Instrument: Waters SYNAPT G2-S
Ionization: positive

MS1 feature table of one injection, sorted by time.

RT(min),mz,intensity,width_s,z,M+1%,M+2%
1.30,140.071,3.9e3,3,-,-,-
1.30,269.112,1.3e3,10,-,-,-
1.30,420.189,4.5e2,5,-,-,-
1.32,162.022,2.4e3,5,-,-,-
1.32,393.137,1.4e3,4,-,-,-
1.32,572.267,1.3e3,5,-,-,-
1.32,112.051,1.3e3,4,-,-,-
1.32,585.264,9.5e2,8,-,-,-
1.32,152.033,7.3e2,3,-,-,-
1.32,255.100,3.0e2,8,-,-,-
1.33,162.055,4.1e3,7,-,-,-
1.33,161.071,3.7e3,4,-,-,-
1.33,198.076,2.3e3,5,-,-,-
1.33,195.076,2.0e3,4,-,-,-
1.33,485.234,1.9e3,7,-,-,-
1.33,399.126,1.5e3,7,-,-,-
1.33,228.086,1.3e3,3,-,-,-
1.33,449.119,1.3e3,5,-,-,-
1.33,549.252,1.2e3,7,-,-,-
1.33,527.249,1.0e3,12,-,-,-
1.33,357.177,9.7e2,6,-,-,-
1.33,330.060,8.0e2,6,-,-,-
1.33,134.060,7.0e2,10,-,-,-
1.35,174.149,3.1e3,5,-,-,-
1.35,195.113,2.6e3,6,-,-,-
1.35,187.108,1.7e3,7,-,-,-
1.35,145.050,1.3e3,5,-,-,-
1.35,175.120,1.3e3,23,-,-,-
1.35,223.108,1.3e3,10,-,-,-
1.35,629.289,1.0e3,5,-,-,-
1.35,403.228,9.5e2,14,-,-,-
1.35,327.166,8.4e2,6,-,-,-
1.35,244.130,7.1e2,9,-,-,-
1.38,210.076,3.6e3,5,-,-,-
1.38,283.129,3.5e3,12,-,-,-
1.38,584.267,2.8e3,4,-,-,-
1.38,167.071,2.3e3,5,-,-,-
1.38,310.176,2.2e3,7,-,-,-
1.38,167.082,2.1e3,7,-,-,-
1.38,123.056,2.0e3,4,-,-,-
1.38,198.113,1.9e3,5,-,-,-
1.38,398.207,1.6e3,6,-,-,-
1.38,416.262,1.4e3,4,-,-,-
1.38,129.102,1.2e3,10,-,-,-
1.38,130.087,9.8e2,16,-,-,-
1.38,171.113,9.6e2,10,-,-,-
1.38,197.093,7.9e2,11,-,-,-
1.38,378.205,7.8e2,9,-,-,-
1.38,195.066,7.6e2,9,-,-,-
1.38,331.149,6.7e2,6,-,-,-
1.38,214.118,6.6e2,11,-,-,-
1.38,521.245,6.2e2,10,-,-,-
1.38,327.168,6.0e2,14,-,-,-
1.40,350.123,3.4e3,7,-,-,-
1.40,136.062,3.1e3,9,-,-,-
1.40,361.198,3.1e3,6,-,-,-
1.40,512.247,1.0e3,8,-,-,-
1.40,419.217,8.0e2,6,-,-,-
1.40,147.077,7.6e2,27,-,-,-
1.40,532.272,6.8e2,11,-,-,-
1.41,598.283,3.3e3,3,-,-,-
1.41,210.112,3.2e3,8,-,-,-
1.41,268.165,2.8e3,8,-,-,-
1.41,553.262,2.3e3,4,-,-,-
1.41,215.139,2.0e3,12,-,-,-
1.41,251.102,1.7e3,7,-,-,-
1.41,272.114,1.6e3,6,-,-,-
1.41,279.094,1.5e3,29,-,-,-
1.41,383.195,9.8e2,5,-,-,-
1.41,242.102,9.5e2,6,-,-,-
1.41,156.078,9.3e2,6,-,-,-
1.41,280.165,8.8e2,9,-,-,-
1.43,211.108,3.2e3,4,-,-,-
1.43,511.250,3.2e3,8,-,-,-
1.43,212.090,3.1e3,5,-,-,-
1.43,213.087,1.3e3,4,-,-,-
1.43,487.235,1.1e3,9,-,-,-
1.43,190.053,8.0e2,9,-,-,-
1.45,285.146,5.0e3,4,-,-,-
1.45,169.098,4.2e3,4,-,-,-
1.45,136.076,4.1e3,7,-,-,-
1.45,189.123,3.8e3,4,-,-,-
1.45,377.203,2.7e3,5,-,-,-
1.45,311.074,2.7e3,4,-,-,-
1.45,122.060,2.1e3,8,-,-,-
1.45,474.230,1.6e3,7,-,-,-
1.45,188.035,1.6e3,4,-,-,-
1.45,294.181,1.4e3,14,-,-,-
1.45,143.118,1.2e3,6,-,-,-
1.45,240.103,1.1e3,9,-,-,-
1.45,375.185,9.5e2,8,-,-,-
1.47,605.277,4.6e3,4,1,23,-
1.47,328.139,4.3e3,4,-,-,-
1.47,261.145,3.6e3,4,-,-,-
1.47,156.102,3.3e3,7,-,-,-
1.47,178.086,2.9e3,5,-,-,-
1.47,256.118,2.1e3,8,-,-,-
1.47,279.170,1.7e3,5,-,-,-
1.47,204.069,1.4e3,5,-,-,-
1.47,200.092,1.4e3,16,-,-,-
1.47,208.097,1.2e3,7,-,-,-
1.48,253.155,5.0e3,4,-,-,-
1.48,541.262,3.6e3,5,-,-,-
1.48,375.223,3.4e3,3,-,-,-
1.48,164.071,1.2e3,11,-,-,-
1.48,241.118,1.0e3,18,-,-,-
1.48,539.263,5.5e2,7,-,-,-
1.50,484.239,5.2e3,5,-,-,-
1.50,309.144,3.5e3,5,-,-,-
1.50,225.124,3.1e3,9,-,-,-
1.50,340.187,3.0e3,4,-,-,-
1.50,196.097,3.0e3,4,-,-,-
1.50,170.081,2.7e3,7,-,-,-
1.50,124.076,2.4e3,6,-,-,-
1.50,112.076,2.3e3,4,-,-,-
1.50,249.125,2.0e3,4,-,-,-
1.50,360.128,1.9e3,5,-,-,-
1.50,229.118,1.8e3,12,-,-,-
1.50,326.171,1.8e3,4,-,-,-
1.50,217.105,1.7e3,3,-,-,-
1.50,616.292,1.4e3,11,-,-,-
1.50,138.091,1.3e3,9,-,-,-
1.50,401.288,1.2e3,7,-,-,-
1.50,213.160,9.1e2,10,-,-,-
1.52,715.349,3.8e3,3,-,-,-
1.52,272.124,1.7e3,5,-,-,-
1.52,237.123,1.7e3,18,-,-,-
1.53,227.139,4.8e3,6,-,-,-
1.53,198.113,3.8e3,4,-,-,-
1.53,121.029,3.6e3,6,-,-,-
1.53,670.338,3.6e3,3,-,-,-
1.53,547.269,3.4e3,4,-,-,-
1.53,336.155,3.3e3,3,-,-,-
1.53,295.126,3.2e3,4,-,-,-
1.53,295.165,2.8e3,5,-,-,-
1.53,678.322,2.7e3,5,1,34,-
1.53,282.180,2.2e3,5,-,-,-
1.53,296.161,2.2e3,11,-,-,-
1.53,416.260,2.1e3,6,-,-,-
1.53,242.150,1.8e3,5,-,-,-
1.53,207.113,1.4e3,17,-,-,-
1.53,194.081,1.1e3,7,-,-,-
1.53,561.266,1.0e3,5,-,-,-
1.53,204.087,6.5e2,7,-,-,-
1.55,129.055,5.2e3,5,-,-,-
1.55,596.302,4.2e3,3,1,39,-
1.55,126.055,2.2e3,8,-,-,-
1.55,154.097,2.2e3,4,-,-,-
1.55,187.144,1.6e3,6,-,-,-
1.55,570.276,1.3e3,11,-,-,-
1.55,239.139,1.2e3,7,-,-,-
1.55,114.066,1.2e3,18,-,-,-
1.57,474.250,2.4e3,8,-,-,-
1.57,745.400,2.4e3,6,-,-,-
1.57,238.108,2.1e3,9,-,-,-
1.57,315.156,1.8e3,4,-,-,-
1.57,641.326,1.8e3,4,-,-,-
1.57,173.129,1.3e3,9,-,-,-
1.57,176.107,1.2e3,8,-,-,-
1.57,222.113,8.6e2,9,-,-,-
1.57,553.259,7.5e2,7,-,-,-
1.59,299.160,4.1e3,5,-,-,-
1.59,195.113,3.0e3,9,-,-,-
1.59,224.128,2.6e3,9,-,-,-
1.59,414.233,1.9e3,6,-,-,-
1.59,367.149,1.8e3,3,-,-,-
1.59,380.194,1.5e3,7,-,-,-
1.59,453.235,8.1e2,6,-,-,-
1.59,194.118,6.6e2,7,-,-,-
1.59,379.151,5.7e2,4,-,-,-
1.60,269.149,4.9e3,7,-,-,-
1.60,132.102,4.0e3,7,-,-,-
1.60,286.140,3.0e3,7,-,-,-
1.60,658.332,2.7e3,4,-,-,-
1.60,335.167,2.1e3,8,-,-,-
1.60,718.342,2.1e3,4,-,-,-
1.60,313.185,1.9e3,5,-,-,-
1.60,250.144,1.8e3,7,-,-,-
1.60,683.329,1.6e3,10,-,-,-
1.60,186.113,1.5e3,8,-,-,-
1.60,277.155,1.4e3,7,-,-,-
1.60,171.113,1.3e3,7,-,-,-
1.60,306.144,1.2e3,5,-,-,-
1.60,181.050,1.2e3,9,-,-,-
1.60,606.288,7.9e2,6,-,-,-
1.60,169.097,6.7e2,8,-,-,-
1.62,634.322,4.2e3,6,-,-,-
1.62,179.070,3.3e3,7,-,-,-
1.62,206.117,3.1e3,6,-,-,-
1.62,261.144,2.9e3,10,-,-,-
1.62,190.086,2.7e3,7,-,-,-
1.62,527.280,1.8e3,5,-,-,-
1.62,223.144,1.6e3,9,-,-,-
1.62,621.309,1.6e3,8,-,-,-
1.62,305.152,1.3e3,8,-,-,-
1.62,268.130,1.1e3,7,-,-,-
1.62,734.270,1.0e3,6,-,-,-
1.62,187.108,8.5e2,5,-,-,-
1.62,292.120,5.7e2,13,-,-,-
1.65,163.040,3.6e3,6,-,-,-
